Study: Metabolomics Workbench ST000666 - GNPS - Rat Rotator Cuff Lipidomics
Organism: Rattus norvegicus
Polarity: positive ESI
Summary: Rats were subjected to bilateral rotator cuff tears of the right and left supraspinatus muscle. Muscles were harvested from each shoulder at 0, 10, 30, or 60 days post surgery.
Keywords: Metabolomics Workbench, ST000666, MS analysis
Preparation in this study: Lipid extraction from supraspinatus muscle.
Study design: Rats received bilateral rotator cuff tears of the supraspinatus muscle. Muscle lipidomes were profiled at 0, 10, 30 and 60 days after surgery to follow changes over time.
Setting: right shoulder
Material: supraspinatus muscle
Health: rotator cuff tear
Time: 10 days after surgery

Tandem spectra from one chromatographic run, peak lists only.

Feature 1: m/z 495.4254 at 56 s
59.0637 252
161.0943 20
165.0582 23
179.1069 35
195.0302 10
203.1053 57
216.9868 9
221.1169 204
230.2489 59
238.1463 8
251.0432 26
277.1776 35
281.1620 8
292.2318 8
294.2090 93
307.1064 24
363.1648 8
363.1763 24
374.9993 18
384.3241 16
385.3124 24
393.0041 19
393.0164 15
402.3320 21
411.0250 35
433.2081 10
435.0465 8
435.1848 8
437.3735 354
452.1464 8
453.1623 13
475.1800 16
475.2279 41
475.3266 280
475.4084 11
495.4279 999

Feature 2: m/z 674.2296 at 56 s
498.1501 41
557.1632 228
614.1786 147
616.1763 999
674.2263 101

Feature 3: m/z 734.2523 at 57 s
557.1652 74
614.1785 141
616.1765 999
674.2277 201
716.8207 31
734.2503 29

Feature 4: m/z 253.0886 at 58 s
59.0634 384
116.9681 283
152.9896 23
195.0359 999
253.0897 66

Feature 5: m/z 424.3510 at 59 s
59.0634 722
133.0862 25
163.0752 181
172.9414 128
183.1207 29
195.0351 264
230.2452 243
236.9928 50
239.1465 33
254.2549 166
256.9577 52
256.9724 35
260.0050 139
272.2584 771
272.2958 18
277.0004 18
277.0133 54
278.0082 210
296.9431 37
343.1475 60
358.9565 61
381.1122 799
383.2753 84
401.2059 398
401.2322 86
401.2414 108
401.2831 130
401.3113 86
424.3530 999

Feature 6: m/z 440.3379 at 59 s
59.0641 69
71.0887 31
85.0285 41
145.0453 33
145.1000 28
180.9791 115
198.9932 90
208.1194 28
230.2496 92
256.9633 31
272.2596 127
274.9727 26
278.0108 26
339.2137 29
357.3202 22
374.3378 23
381.1146 157
381.2799 23
384.3307 121
385.3238 121
398.9812 35
401.2075 107
402.3377 191
403.3074 23
403.3236 46
419.3633 32
420.3387 80
423.3269 64
424.2831 104
424.3530 313
424.3833 40
437.0962 33
437.1942 24
437.3181 65
437.3747 464
440.3378 999

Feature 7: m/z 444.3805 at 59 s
59.0633 141
180.9797 63
195.0423 37
198.9917 115
230.2467 74
256.9611 34
272.2590 70
274.9710 66
276.2297 26
311.1191 47
350.3088 40
357.2454 30
367.3060 61
381.1000 77
381.3102 31
384.3233 31
385.3055 71
385.3243 85
401.0189 32
401.1866 48
401.2093 94
402.3355 124
403.3255 85
420.3323 108
423.2362 49
423.2472 43
424.3524 264
437.3710 289
437.3982 44
438.9508 33
440.1959 77
440.2388 44
440.2798 72
440.3389 999
440.3716 54
440.4203 44

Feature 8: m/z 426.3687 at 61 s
59.0630 380
269.2638 23
272.2586 25
313.2390 48
331.2624 28
348.2896 36
349.2771 67
366.1436 56
366.2949 33
366.3085 22
372.0585 22
372.2444 72
372.3106 999
426.3686 464

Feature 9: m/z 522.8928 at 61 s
75.0023 22
93.0111 44
98.9843 42
167.0028 40
204.9757 32
208.9527 169
210.9500 24
313.2393 46
318.9236 184
320.9169 245
331.2760 25
348.2962 56
350.3084 24
365.1454 22
366.1332 44
366.2943 26
366.3026 22
371.1391 31
372.2470 27
372.3112 963
412.9149 33
426.2879 24
426.3203 24
426.3694 999
449.1471 34
522.8905 716

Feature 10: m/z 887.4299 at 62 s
254.2480 46
272.2582 999
426.3700 28
498.1510 23
522.8915 40
542.1331 37
543.3317 36
543.5112 492
570.1713 73
614.1610 129
616.1766 719
632.1741 252
887.4276 681

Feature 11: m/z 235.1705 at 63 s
57.0730 153
67.0639 8
156.9986 13
179.1056 288
192.8882 28
193.0183 68
193.0273 14
235.1689 999

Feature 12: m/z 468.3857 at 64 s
104.1073 71
184.0725 777
195.0408 37
235.1688 108
258.1048 31
272.2575 207
273.2617 449
274.2238 20
274.2635 654
283.1784 58
285.2580 27
318.9220 22
422.2614 33
422.3250 646
428.8899 35
444.9392 46
446.2325 27
446.2545 26
446.2947 111
446.3254 999
446.3852 54
450.2976 197
451.3609 87
468.3883 112

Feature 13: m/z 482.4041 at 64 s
59.0627 29
177.1074 25
184.0731 423
256.9583 23
272.2573 212
273.2620 231
274.2643 405
283.1733 217
285.2376 39
422.3227 260
440.9337 83
440.9461 43
446.2743 30
446.3242 367
450.2944 112
465.3708 60
468.2010 28
468.2640 28
468.3072 999
468.3918 87
482.3990 163

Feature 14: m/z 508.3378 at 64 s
184.0710 46
195.0345 50
237.0818 50
254.2459 25
272.2580 999
273.2618 44
274.2644 108
283.1748 78
412.8980 20
422.3217 62
440.9381 84
446.3274 98
465.3785 25
468.3091 360
468.3957 25
481.9651 67
482.1338 33
482.2626 22
482.2980 22
482.3173 37
482.3461 30
482.4002 139
482.4205 40
482.4396 25
491.2869 40
508.3311 292

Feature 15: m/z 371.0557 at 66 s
59.0625 173
116.9675 23
159.0287 26
175.0150 39
195.0349 282
212.2371 131
234.9974 33
262.0347 20
268.2634 78
268.9471 36
304.2378 28
304.3007 999
310.9938 40
329.0055 55
335.2907 46
371.0503 350

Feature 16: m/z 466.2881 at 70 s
272.2585 999
274.2740 204
466.2858 112

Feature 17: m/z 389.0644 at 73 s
116.9678 106
195.0355 999
371.0540 126
389.0641 27

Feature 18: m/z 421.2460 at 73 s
195.0353 999
275.0105 24
371.0527 162
389.0657 69
421.2486 193

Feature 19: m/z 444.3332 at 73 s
165.0895 42
176.1061 46
195.0354 999
196.1051 20
262.9716 24
275.0126 54
315.1783 78
329.0051 33
360.9898 55
361.1627 28
362.2130 21
371.0590 310
379.2136 21
389.0664 68
389.2503 58
421.2496 465
421.3170 34
421.3648 41
427.3020 123

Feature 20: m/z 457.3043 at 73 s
59.0629 384
136.0822 20
195.0353 774
199.0793 25
233.1988 40
272.1306 57
300.9362 45
314.0014 62
315.1778 193
361.1994 116
371.0556 639
371.0773 67
379.0804 68
389.2768 86
397.0312 52
399.2477 35
419.9275 54
420.9543 54
421.2417 999
421.3639 89
427.3061 405
444.2933 37
444.3236 198
444.3476 381
457.2997 90

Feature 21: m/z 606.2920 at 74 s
385.2743 999
520.3411 81
526.2934 485
526.4307 32
606.2973 102

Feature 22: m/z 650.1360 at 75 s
327.2027 15
354.2767 20
367.1826 28
385.2741 683
502.3206 19
508.2799 18
520.3405 103
526.2937 454
526.4293 39
532.1083 15
547.2239 59
547.2467 16
555.1567 54
591.1324 47
606.3004 250
606.3971 56
614.1625 34
632.1967 24
650.1404 999

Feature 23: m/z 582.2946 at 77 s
162.9572 35
184.0726 160
343.2045 21
388.2837 21
424.3414 44
448.3416 556
476.3160 95
494.3240 999
523.2271 86
582.2938 371

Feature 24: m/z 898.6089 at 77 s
177.1141 18
184.0731 25
291.2302 23
335.2596 16
448.3438 138
476.3105 19
494.3244 292
520.3398 88
523.2221 82
582.2914 266
599.4942 31
601.5159 32
610.1396 64
616.1795 138
617.1712 16
641.0911 18
654.1273 29
654.1589 31
672.1383 751
690.1713 23
714.1466 412
714.3729 36
732.1871 19
881.5568 26
881.5873 31
881.6194 20
898.6114 999

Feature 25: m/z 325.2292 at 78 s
165.0767 22
176.1061 541
195.0348 424
237.0802 203
237.1357 15
237.1607 11
307.2623 12
325.2267 999

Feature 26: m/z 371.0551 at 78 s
59.0623 50
95.0868 44
116.9674 96
129.0553 117
134.9787 44
159.0256 51
165.1335 41
179.1408 57
195.0350 999
198.1870 60
208.1705 54
214.1841 43
223.1706 56
226.1780 44
228.2000 185
234.9973 74
243.1963 84
269.0081 44
299.2830 56
310.9961 163
317.2824 149
329.0110 95
329.0289 58
331.2614 93
335.2921 640
336.2942 136
348.2871 143
349.2690 75
349.2948 142
352.2776 50
352.3213 781
353.3248 99
366.1874 41
366.2134 82
366.2987 209
371.0501 976

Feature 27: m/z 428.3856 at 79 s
59.0634 999
192.8927 56
195.0358 442
214.1763 39
228.2001 43
268.9473 53
285.0049 55
295.0027 31
308.1696 28
308.3065 64
311.0009 86
317.2794 50
317.2968 43
318.2875 43
329.0055 63
331.2628 36
335.2922 246
335.3145 43
336.2955 99
348.2902 92
349.2852 34
352.3202 265
353.0424 30
353.3233 95
366.2117 66
366.2970 45
370.2923 23
370.3345 180
371.0537 492
371.2183 47
371.2471 39
371.2742 39
387.0026 48
405.0017 106
410.3238 33
428.3844 694

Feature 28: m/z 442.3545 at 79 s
59.0622 103
60.0830 25
85.0297 64
145.0482 38
184.8538 17
195.0373 115
228.1969 19
268.9508 25
272.9613 21
295.0006 26
299.2701 18
311.0033 27
329.0055 49
334.3054 14
334.3199 14
335.2976 131
336.3231 19
349.2672 24
349.2930 19
352.3168 115
352.3465 14
353.0564 19
353.3051 14
353.3239 46
370.3086 15
370.3351 54
371.0627 106
371.2552 10
371.3292 49
405.0121 26
428.2966 63
428.3473 40
428.3565 26
428.3862 454
428.4275 16
442.3527 999

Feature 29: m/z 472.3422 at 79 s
173.1396 20
195.0362 21
334.3123 38
335.2930 35
336.2943 32
348.2833 20
349.2759 32
352.3213 45
371.0605 64
428.3792 191
430.2924 27
442.3524 999
472.3423 345

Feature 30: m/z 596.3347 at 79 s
146.9816 16
184.0729 697
337.2735 41
361.2740 240
428.3824 41
442.3525 85
472.3418 71
483.2482 180
502.2902 163
542.2585 20
542.3217 372
542.4351 22
594.4609 20
596.3349 999

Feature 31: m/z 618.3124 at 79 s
184.0730 409
319.1946 21
361.2742 112
472.3364 37
483.2521 71
502.2922 67
542.3225 182
558.2836 27
559.1620 39
559.2387 30
596.3326 999
618.3065 236

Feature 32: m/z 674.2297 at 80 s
184.0731 70
361.2744 49
442.3520 28
472.3354 43
483.2460 59
502.2612 23
502.3033 40
542.3199 111
557.1627 53
558.2808 44
559.1684 108
559.2422 40
596.3336 504
614.1819 202
616.1773 999
618.1801 923
618.3127 217
674.2291 315

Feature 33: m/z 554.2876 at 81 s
184.0734 118
413.2693 999
526.3289 47
544.3406 599
554.2883 650

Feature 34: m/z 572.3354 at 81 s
184.0734 866
413.2706 139
544.3369 33
552.3531 25
554.2864 130
570.1849 43
570.3540 642
570.4534 27
572.3348 999

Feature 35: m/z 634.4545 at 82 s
177.1112 18
184.0733 233
247.2050 21
291.2327 55
335.2588 15
413.2685 24
491.2804 16
554.2895 33
570.3592 152
572.1810 75
572.3353 736
617.1791 58
617.4283 188
634.4521 999

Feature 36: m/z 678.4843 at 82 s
177.1128 27
247.2067 37
291.2324 84
335.2595 32
491.2864 21
535.3133 24
559.1661 22
570.3569 49
572.1828 26
572.3380 205
617.1797 147
617.4244 172
618.1812 600
634.1812 70
634.2872 27
634.4525 904
661.4585 122
678.4772 999

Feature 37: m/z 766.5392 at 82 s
177.1127 23
247.2097 21
291.2314 53
484.1154 24
559.1668 27
572.1882 17
572.3371 86
617.1832 112
617.4232 74
618.1826 575
634.1827 32
634.2696 18
634.4533 274
661.4570 133
678.2159 76
678.4786 844
749.5078 92
766.5318 999

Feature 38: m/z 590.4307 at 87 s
89.0609 7
133.0863 9
165.0903 13
177.1124 21
209.1176 9
221.1389 8
247.2058 29
273.2229 6
291.2326 65
335.2592 18
337.2746 18
359.2095 6
447.2592 41
478.3220 129
485.3475 6
529.3757 6
573.3987 292
588.5613 8
590.4272 999

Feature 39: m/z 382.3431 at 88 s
59.0637 999
149.1331 24
157.1204 25
161.1298 41
175.1479 33
177.1577 39
189.1252 20
189.1630 27
193.1601 21
196.0391 34
207.1747 28
228.1953 45
246.2336 23
249.2264 23
289.2541 59
307.2646 353
319.2943 120
319.3118 53
324.2200 27
324.2902 374
331.2674 67
336.3247 183
337.3173 119
341.1675 36
341.1897 27
348.2682 46
348.2923 138
348.9706 37
354.3408 618
355.3230 178
372.0638 83
372.2533 38
372.2928 28
372.3188 121
372.3449 341
382.3450 499

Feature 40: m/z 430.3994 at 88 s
59.0633 999
129.0183 25
139.0030 52
157.0124 136
185.0820 637
195.0329 43
196.0399 31
213.0740 97
217.0364 172
259.1551 346
269.1342 50
269.1520 27
273.1041 144
302.2049 29
307.2632 107
324.2949 60
329.1367 50
329.1613 357
336.3186 71
336.3265 46
341.1843 61
348.2859 31
348.2993 26
354.3377 218
361.2122 21
361.2266 166
372.0656 118
372.2601 32
372.3459 326
382.2574 33
382.3445 570
403.1854 33
403.2376 220
403.2820 56
403.3283 33
430.4048 585
